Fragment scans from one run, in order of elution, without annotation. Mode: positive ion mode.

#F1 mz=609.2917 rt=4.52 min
(91.0167 2);(107.0510 3);(119.0523 65);
(120.0548 7);(129.0227 3);(133.0336 2);
(135.0496 28);(136.0532 4);(138.0359 8);
(195.0643 100);(196.0673 10);(371.2013 2);
(437.1867 4)

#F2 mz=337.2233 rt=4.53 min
(70.0231 5);(80.9919 5);(84.0392 6);
(93.0322 7);(98.9366 19);(110.0384 8);
(120.0485 13);(129.0715 6);(134.9659 5);
(136.0445 6);(139.0554 5);(150.0977 6);
(151.1017 6);(163.0892 5);(229.0232 5);
(252.9544 10);(256.9470 10);(274.9590 15);
(277.1230 5);(278.0703 6);(292.9681 13);
(309.2041 13);(335.2050 6);(337.2225 100)

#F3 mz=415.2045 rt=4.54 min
(91.0166 6);(107.0495 9);(110.0375 3);
(117.0360 3);(119.0521 100);(120.0546 13);
(133.0317 3);(135.0502 16);(195.0633 3);
(223.0781 5);(241.0923 8);(242.0980 3);
(259.1038 18);(260.1082 2);(335.1757 3);
(353.1888 12);(371.2000 15);(389.2083 3)

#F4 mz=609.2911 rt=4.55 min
(107.0498 2);(119.0524 50);(120.0541 8);
(135.0498 20);(136.0492 3);(138.0352 8);
(147.0353 2);(195.0643 100);(196.0670 12);
(281.1240 2);(337.2222 3);(348.2157 4);
(353.1878 3);(371.2044 3);(376.2155 2);
(437.1892 3);(438.1971 2)

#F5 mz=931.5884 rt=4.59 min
(295.1856 1);(325.1954 1);(377.1699 1);
(395.2634 1);(424.3070 1);(438.2892 1);
(577.3736 1);(578.3689 1);(595.3759 1);
(637.3920 1);(772.4893 1);(800.4821 1);
(818.5036 4);(819.5092 2);(820.5012 1);
(887.5758 1);(888.5582 1);(913.5825 1);
(927.5539 1);(928.5663 2);(929.4166 1);
(929.5057 1);(929.5806 1);(931.5900 100)

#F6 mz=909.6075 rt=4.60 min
(154.0951 13);(182.0929 71);(183.0955 13);
(201.0995 5);(245.1709 5);(267.1884 10);
(272.1478 5);(282.1674 5);(295.1879 95);
(296.1901 18);(366.2642 13);(371.2210 6);
(394.2616 72);(395.2632 16);(451.2855 5);
(477.3027 93);(478.3065 23);(495.3130 47);
(496.3134 13);(563.3661 5);(576.3743 100);
(577.3764 34);(594.3842 27);(595.3857 11);
(665.4247 61);(666.4254 26);(667.4291 8);
(778.5164 7)

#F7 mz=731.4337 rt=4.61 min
(86.0583 1);(229.1402 1);(324.1760 1);
(407.2185 1);(416.1930 1);(437.2667 2);
(438.2702 1);(459.2559 1);(487.2534 1);
(505.2602 9);(506.2637 2);(520.3088 2);
(530.2903 1);(572.3385 4);(573.3486 2);
(584.3400 1);(600.3392 2);(601.3473 1);
(617.3547 1);(618.3484 26);(619.3505 9);
(620.3463 2);(714.4319 1);(728.3980 1);
(729.4130 1);(731.4343 100)

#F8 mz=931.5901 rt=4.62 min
(86.0569 4);(155.0531 2);(223.0868 1);
(280.1149 1);(295.1883 1);(297.2044 1);
(298.2079 1);(302.1336 1);(325.1986 6);
(326.2021 2);(377.1719 8);(378.1758 5);
(438.2911 8);(439.2924 5);(490.2639 1);
(551.3716 2);(552.3801 1);(772.5009 1);
(800.5129 1);(818.5051 6);(819.5058 3);
(820.5079 1);(887.5611 1);(913.5698 1);
(927.5593 1);(928.5638 1);(929.5680 1);
(931.5886 100)

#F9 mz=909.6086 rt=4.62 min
(154.0946 13);(182.0922 61);(183.0962 8);
(201.1004 8);(245.1707 5);(267.1908 9);
(272.1428 9);(282.1666 5);(295.1872 87);
(296.1877 12);(366.2651 13);(367.2672 5);
(371.2187 7);(394.2619 69);(395.2672 14);
(477.3014 100);(478.3027 21);(495.3125 50);
(496.3161 16);(576.3742 99);(577.3738 30);
(578.3753 5);(594.3860 27);(595.3890 12);
(665.4240 56);(666.4281 23);(667.4291 8);
(778.5107 10)

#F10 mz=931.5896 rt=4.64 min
(86.0571 3);(120.0467 1);(155.0538 4);
(195.0657 1);(205.0710 1);(223.0870 3);
(280.1141 1);(297.2045 1);(302.1363 3);
(303.1413 1);(325.2014 13);(326.2022 6);
(377.1726 15);(378.1758 6);(379.1781 1);
(438.2911 11);(439.2934 7);(490.2576 1);
(551.3816 1);(552.3838 1);(705.4204 1);
(800.4868 1);(818.5010 5);(819.5023 3);
(887.5688 1);(927.5669 1);(928.5623 1);
(931.5891 100)

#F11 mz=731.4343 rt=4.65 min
(120.0469 2);(136.0461 2);(173.0683 1);
(195.0639 2);(235.1284 2);(308.1702 1);
(319.1689 1);(324.1799 3);(415.2123 2);
(434.2155 3);(437.2636 3);(459.2460 1);
(487.2516 1);(505.2657 8);(506.2658 2);
(572.3341 3);(573.3419 1);(574.3599 1);
(600.3329 4);(617.3608 1);(618.3510 31);
(619.3437 6);(620.3488 3);(729.3721 2);
(729.4706 1);(731.4341 100)

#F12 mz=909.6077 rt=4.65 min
(154.0944 17);(182.0927 71);(183.0960 9);
(201.0991 11);(267.1875 5);(282.1662 5);
(295.1875 92);(296.1933 18);(366.2655 15);
(367.2637 5);(371.2187 10);(394.2621 80);
(395.2636 13);(451.2871 5);(477.3017 90);
(478.3059 19);(479.3058 6);(495.3136 47);
(496.3151 10);(576.3741 100);(577.3751 34);
(578.3796 8);(594.3864 29);(595.3829 7);
(665.4219 68);(666.4266 33);(667.4343 7);
(778.5140 10)

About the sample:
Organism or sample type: Paenibacillus
Mass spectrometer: impact HD
Medium: Nutrient Broth
Treatment: coffee extract
Time: 96 h
Material: bacterial culture extract
Project: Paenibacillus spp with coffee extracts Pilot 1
